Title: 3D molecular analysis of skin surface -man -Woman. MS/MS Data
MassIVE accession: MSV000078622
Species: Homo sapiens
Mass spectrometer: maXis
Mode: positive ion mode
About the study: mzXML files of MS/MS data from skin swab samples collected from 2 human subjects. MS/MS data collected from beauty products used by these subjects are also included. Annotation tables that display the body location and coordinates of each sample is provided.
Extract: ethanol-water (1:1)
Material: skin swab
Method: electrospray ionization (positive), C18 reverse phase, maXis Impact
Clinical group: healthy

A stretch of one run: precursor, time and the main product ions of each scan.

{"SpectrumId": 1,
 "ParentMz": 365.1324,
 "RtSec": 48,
 "mz_values": [365.130, 264.001, 254.068, 305.242, 302.055, 128.897, 299.215, 308.936, 267.082, 363.260, 219.115],
 "intensity_values": [999, 297, 218, 195, 163, 139, 135, 135, 116, 102, 51]}

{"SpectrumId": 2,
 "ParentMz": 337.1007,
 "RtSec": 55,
 "mz_values": [337.103, 229.002, 220.907, 335.191, 120.077, 273.337, 321.048, 323.187, 221.105, 291.977, 335.016, 124.040, 191.934, 225.109, 183.001, 322.265, 280.735],
 "intensity_values": [999, 179, 137, 132, 116, 108, 108, 108, 105, 105, 105, 97, 95, 87, 71, 61, 16]}

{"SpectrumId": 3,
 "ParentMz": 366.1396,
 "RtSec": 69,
 "mz_values": [366.139, 117.158, 341.231, 131.080, 243.259, 351.151, 144.084, 325.162, 323.227, 322.126, 330.369, 250.943, 349.192, 311.706],
 "intensity_values": [999, 755, 585, 524, 451, 439, 378, 365, 341, 280, 280, 268, 219, 73]}

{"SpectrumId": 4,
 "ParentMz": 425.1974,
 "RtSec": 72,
 "mz_values": [202.893, 383.959, 334.059, 149.128, 235.035, 191.023, 299.983, 408.741, 183.099, 280.055, 385.193, 195.013],
 "intensity_values": [999, 982, 929, 858, 771, 613, 578, 578, 561, 526, 385, 280]}

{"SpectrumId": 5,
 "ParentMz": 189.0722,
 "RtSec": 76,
 "mz_values": [187.022, 118.081, 187.123, 97.969, 118.066, 186.949, 166.974, 172.958, 146.056, 189.072, 134.945, 169.121, 170.018, 170.063],
 "intensity_values": [999, 901, 884, 851, 819, 786, 753, 688, 671, 606, 589, 573, 556, 556]}

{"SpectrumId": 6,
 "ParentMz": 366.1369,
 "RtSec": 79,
 "mz_values": [366.139, 318.852, 319.997, 339.894, 340.154, 342.224, 334.885, 239.228, 321.145, 322.755, 188.074, 194.802, 324.069, 352.208, 300.946, 141.833, 326.172, 350.060, 295.320],
 "intensity_values": [999, 648, 494, 483, 483, 483, 450, 439, 439, 439, 428, 428, 417, 406, 395, 384, 351, 340, 318]}

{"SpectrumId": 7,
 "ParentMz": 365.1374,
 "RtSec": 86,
 "mz_values": [365.135, 234.995, 270.096, 243.113, 336.847, 323.166, 286.874, 304.831, 257.065, 239.240, 205.101, 252.126, 363.202, 184.910, 231.015, 211.102, 242.945, 324.218, 201.870, 230.903, 358.016],
 "intensity_values": [999, 135, 130, 122, 120, 117, 112, 107, 102, 97, 92, 92, 92, 76, 74, 71, 69, 61, 46, 46, 31]}

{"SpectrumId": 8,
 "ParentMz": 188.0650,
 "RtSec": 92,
 "mz_values": [144.082, 146.062, 118.063, 115.039, 91.054, 115.053, 166.959, 170.056, 170.129, 125.973, 167.971, 117.065, 116.994],
 "intensity_values": [999, 400, 357, 335, 307, 293, 264, 257, 257, 214, 185, 171, 157]}

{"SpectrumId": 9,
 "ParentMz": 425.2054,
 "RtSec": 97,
 "mz_values": [161.056, 349.155, 155.969, 313.208, 124.044, 311.252, 331.216, 336.234, 208.950, 357.200, 267.112, 233.771, 329.968],
 "intensity_values": [999, 977, 956, 891, 869, 847, 738, 695, 630, 587, 565, 326, 326]}

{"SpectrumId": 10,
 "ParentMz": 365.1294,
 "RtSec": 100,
 "mz_values": [365.134, 299.986, 343.288, 209.002, 348.812, 232.998, 244.988, 205.098, 323.023, 169.864, 179.857, 227.189, 360.711, 299.163, 222.997, 232.079, 210.992],
 "intensity_values": [999, 129, 129, 127, 115, 104, 101, 98, 98, 96, 87, 84, 68, 59, 39, 39, 28]}

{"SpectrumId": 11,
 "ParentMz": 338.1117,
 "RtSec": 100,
 "mz_values": [338.108, 331.970, 181.926, 223.137, 295.189, 207.176, 268.962, 328.270, 285.272],
 "intensity_values": [999, 777, 715, 642, 494, 432, 370, 370, 321]}

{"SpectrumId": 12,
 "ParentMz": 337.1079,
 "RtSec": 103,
 "mz_values": [337.104, 335.225, 302.217, 238.093, 186.024, 225.103, 211.142, 299.924, 183.037, 131.004, 319.175, 223.131, 332.859, 263.080, 227.058, 321.319, 242.899, 333.200, 200.121, 319.214, 119.885, 333.917, 228.804, 333.964],
 "intensity_values": [999, 211, 186, 179, 164, 157, 150, 150, 146, 142, 131, 128, 128, 124, 120, 109, 95, 80, 66, 62, 55, 55, 47, 40]}

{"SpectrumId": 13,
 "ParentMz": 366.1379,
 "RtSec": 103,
 "mz_values": [366.135, 362.706, 236.891, 143.028, 270.073, 346.038, 201.116, 305.851, 304.155, 175.042],
 "intensity_values": [999, 410, 283, 231, 231, 231, 119, 119, 104, 97]}

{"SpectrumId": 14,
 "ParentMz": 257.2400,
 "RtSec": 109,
 "mz_values": [90.072, 255.123, 174.945, 128.962, 121.063, 245.079, 236.068, 255.084, 239.124, 201.125, 139.111, 220.209, 231.001, 210.752, 199.038],
 "intensity_values": [999, 962, 943, 925, 887, 887, 869, 813, 740, 721, 684, 647, 610, 425, 111]}

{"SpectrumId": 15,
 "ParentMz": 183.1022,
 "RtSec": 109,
 "mz_values": [141.958, 183.101, 97.966, 126.855, 155.073, 159.967, 157.152, 150.041, 92.958, 142.958, 177.922, 141.890, 165.084, 100.936, 130.961, 131.874],
 "intensity_values": [999, 941, 641, 491, 491, 408, 391, 366, 333, 308, 308, 291, 291, 283, 266, 225]}

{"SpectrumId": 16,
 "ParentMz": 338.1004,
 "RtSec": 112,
 "mz_values": [98.099, 319.125, 296.977, 307.015, 281.286, 249.146, 159.056, 183.091, 298.348, 305.065, 104.879, 308.946, 286.234, 316.099],
 "intensity_values": [999, 999, 932, 932, 910, 799, 777, 755, 733, 710, 688, 533, 289, 200]}

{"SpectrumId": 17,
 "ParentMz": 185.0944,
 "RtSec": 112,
 "mz_values": [183.102, 159.974, 141.955, 89.943, 164.073, 97.970, 114.955, 155.069, 161.966, 178.129, 160.970, 183.136, 125.077, 144.001, 98.960, 143.960],
 "intensity_values": [999, 448, 436, 345, 303, 279, 279, 279, 272, 266, 230, 230, 224, 212, 170, 170]}

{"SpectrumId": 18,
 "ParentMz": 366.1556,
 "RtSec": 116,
 "mz_values": [134.933, 348.330, 205.073, 273.960, 303.853, 364.003, 360.413, 354.733, 345.102, 349.237, 198.788, 318.830, 225.881, 320.848, 284.765],
 "intensity_values": [999, 955, 869, 869, 847, 804, 782, 760, 739, 739, 630, 608, 565, 565, 282]}

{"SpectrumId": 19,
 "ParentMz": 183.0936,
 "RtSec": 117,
 "mz_values": [97.970, 141.958, 159.971, 149.104, 113.963, 156.131, 165.092, 181.125, 160.975, 125.987, 156.151, 172.898, 124.046, 128.933],
 "intensity_values": [999, 618, 579, 404, 396, 388, 380, 365, 349, 317, 277, 262, 238, 166]}

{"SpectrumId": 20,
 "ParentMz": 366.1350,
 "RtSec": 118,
 "mz_values": [235.989, 337.239, 317.141],
 "intensity_values": [999, 739, 673]}

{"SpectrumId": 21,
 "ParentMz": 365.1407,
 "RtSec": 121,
 "mz_values": [255.049, 307.136, 163.075, 273.989, 196.034, 298.763, 324.222, 226.824, 362.997, 239.231, 151.088, 183.093, 341.222, 226.871, 317.190, 190.791, 318.847],
 "intensity_values": [999, 999, 980, 980, 888, 814, 740, 703, 703, 684, 573, 573, 536, 518, 426, 314, 296]}

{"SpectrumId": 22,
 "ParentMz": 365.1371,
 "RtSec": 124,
 "mz_values": [365.135, 296.953, 312.067, 284.990, 321.201, 323.238, 277.732, 342.242, 217.072, 218.273, 328.938, 253.897, 97.990, 229.114, 363.225, 175.090, 138.970],
 "intensity_values": [999, 207, 180, 168, 168, 168, 153, 153, 149, 149, 145, 142, 111, 103, 73, 38, 23]}

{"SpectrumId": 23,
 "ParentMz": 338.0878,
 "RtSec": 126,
 "mz_values": [225.115, 299.314, 275.230, 282.027, 314.135, 277.214, 334.768, 336.135, 305.906, 165.015, 263.151, 283.262, 275.266],
 "intensity_values": [999, 874, 821, 714, 660, 643, 643, 643, 606, 553, 428, 321, 285]}

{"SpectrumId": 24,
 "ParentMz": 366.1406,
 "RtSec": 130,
 "mz_values": [215.114, 114.938, 235.102, 366.143, 322.190, 298.815, 328.202, 300.265, 278.110, 278.077, 343.886],
 "intensity_values": [999, 978, 978, 956, 890, 825, 760, 695, 500, 348, 261]}

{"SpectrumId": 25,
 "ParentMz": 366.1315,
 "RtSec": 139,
 "mz_values": [185.897, 307.098, 333.015, 223.982, 164.027, 322.858, 341.234, 248.901, 332.982, 78.050, 241.045, 195.099, 334.852, 296.096, 323.843, 331.894, 359.785],
 "intensity_values": [999, 979, 803, 784, 627, 627, 627, 607, 529, 509, 509, 450, 431, 372, 353, 235, 235]}

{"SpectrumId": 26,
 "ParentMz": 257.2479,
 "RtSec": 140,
 "mz_values": [108.015, 156.031, 239.154, 255.130, 183.908, 229.216, 238.066, 237.210, 255.227, 213.053, 159.079, 239.201, 153.052],
 "intensity_values": [999, 832, 795, 795, 721, 684, 629, 610, 592, 555, 536, 444, 222]}

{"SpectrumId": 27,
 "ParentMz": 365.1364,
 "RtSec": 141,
 "mz_values": [365.137, 278.954, 267.148, 239.829, 248.004, 237.017, 279.167, 363.173, 304.092, 363.211, 134.920],
 "intensity_values": [999, 206, 178, 167, 167, 142, 142, 121, 117, 117, 107]}

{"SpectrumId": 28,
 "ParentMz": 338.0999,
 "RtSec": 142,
 "mz_values": [109.872, 237.145, 254.970, 338.104, 216.893, 308.254, 336.084, 336.215, 310.130],
 "intensity_values": [999, 944, 818, 672, 581, 581, 509, 509, 109]}

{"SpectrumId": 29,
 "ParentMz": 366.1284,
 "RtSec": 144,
 "mz_values": [249.105, 319.171, 187.125, 301.059, 326.030, 272.972, 360.273, 145.053, 306.791, 234.913, 323.991, 183.096, 289.920, 343.086, 231.055, 243.098, 233.026, 321.037, 359.683, 321.205, 307.887, 197.086, 158.903, 325.259, 325.119, 362.820, 296.024],
 "intensity_values": [999, 881, 846, 779, 762, 745, 728, 711, 711, 694, 694, 660, 660, 626, 609, 609, 576, 559, 508, 491, 457, 440, 406, 389, 338, 288, 220]}

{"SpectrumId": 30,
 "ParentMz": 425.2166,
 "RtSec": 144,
 "mz_values": [425.212, 205.021, 225.020, 135.014, 365.144, 292.086, 361.918, 204.108, 197.819, 333.655, 335.154],
 "intensity_values": [999, 355, 333, 303, 303, 296, 266, 259, 148, 89, 44]}

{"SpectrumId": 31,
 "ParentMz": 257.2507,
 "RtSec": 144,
 "mz_values": [257.251, 119.089, 239.153, 145.046, 184.924, 191.105, 151.813, 139.075, 255.129, 217.022, 255.272, 221.034, 255.233, 129.870],
 "intensity_values": [999, 395, 347, 319, 312, 305, 264, 250, 243, 236, 160, 146, 125, 42]}

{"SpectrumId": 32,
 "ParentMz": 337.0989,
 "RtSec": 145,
 "mz_values": [337.103, 144.075, 271.046, 303.201, 225.100, 262.970, 291.124, 228.891, 280.195, 287.053, 320.898, 299.135, 311.066, 181.189, 335.176, 102.923],
 "intensity_values": [999, 251, 246, 241, 226, 221, 211, 181, 176, 176, 151, 146, 120, 105, 90, 85]}

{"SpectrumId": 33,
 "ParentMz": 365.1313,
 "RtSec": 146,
 "mz_values": [365.133, 183.155, 233.053, 259.060, 331.408, 99.879, 301.008, 223.021, 349.017, 135.051, 320.207, 133.031, 259.086, 327.035, 326.279, 275.821, 282.833, 275.732, 307.252, 341.168, 274.003, 341.234, 201.254],
 "intensity_values": [999, 111, 91, 91, 87, 81, 77, 70, 70, 67, 64, 60, 56, 54, 52, 46, 46, 42, 42, 36, 34, 34, 12]}

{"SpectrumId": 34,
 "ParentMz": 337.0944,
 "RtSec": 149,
 "mz_values": [74.994, 193.108, 303.946, 305.145, 245.010, 211.099, 335.238, 249.149, 335.118],
 "intensity_values": [999, 777, 761, 745, 698, 587, 397, 380, 206]}

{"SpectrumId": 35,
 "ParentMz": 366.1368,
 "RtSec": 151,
 "mz_values": [205.044, 366.134, 313.194, 351.158, 152.083, 277.055, 306.248, 109.025, 245.128, 277.108, 360.874, 247.121, 328.112, 321.194],
 "intensity_values": [999, 943, 869, 869, 851, 814, 814, 740, 629, 592, 555, 352, 240, 167]}

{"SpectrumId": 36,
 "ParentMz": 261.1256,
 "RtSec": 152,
 "mz_values": [261.129, 189.915, 201.059, 199.201, 206.043, 221.074, 239.166, 131.002, 132.100, 219.053, 226.003, 244.935, 237.121, 258.129, 239.277, 259.166, 240.226, 185.880],
 "intensity_values": [999, 223, 197, 189, 184, 184, 176, 167, 167, 141, 137, 133, 107, 99, 90, 69, 60, 26]}

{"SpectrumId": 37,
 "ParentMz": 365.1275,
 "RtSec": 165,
 "mz_values": [236.065, 111.010, 292.154, 279.766, 331.209, 348.096, 343.957, 214.085, 323.120, 263.865],
 "intensity_values": [999, 827, 827, 740, 740, 672, 568, 500, 362, 344]}

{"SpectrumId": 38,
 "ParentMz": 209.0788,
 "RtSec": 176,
 "mz_values": [209.077, 207.133, 126.056, 124.955, 168.077, 149.060, 195.054, 168.953],
 "intensity_values": [999, 312, 268, 251, 240, 229, 190, 162]}

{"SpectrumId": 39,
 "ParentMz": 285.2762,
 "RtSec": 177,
 "mz_values": [283.155, 285.279, 266.276, 251.082, 95.102, 148.039, 265.147, 260.070, 189.124, 121.041, 112.137, 233.123, 269.139, 132.093, 218.058, 155.100, 195.129, 240.078, 151.079, 262.329, 243.054, 201.127, 197.125, 268.121, 267.121, 159.096],
 "intensity_values": [999, 839, 314, 296, 290, 278, 271, 265, 253, 247, 240, 228, 228, 222, 216, 210, 204, 204, 197, 197, 185, 179, 166, 148, 142, 80]}

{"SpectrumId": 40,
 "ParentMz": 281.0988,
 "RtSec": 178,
 "mz_values": [266.078, 115.051, 132.075, 197.050, 181.082, 131.082, 211.053, 223.045, 127.055, 281.099, 183.070, 213.105, 223.104, 250.052, 187.082, 219.074, 265.256, 97.102, 251.079, 265.137, 131.999, 259.019, 116.871, 119.044, 259.073, 279.121, 98.976, 263.087, 273.022, 279.047, 181.055, 129.073, 262.122, 191.039, 263.161, 259.743],
 "intensity_values": [999, 935, 919, 870, 822, 806, 806, 773, 741, 741, 725, 725, 725, 709, 693, 693, 677, 644, 628, 628, 612, 612, 596, 580, 580, 564, 548, 548, 548, 548, 532, 483, 467, 451, 322, 242]}
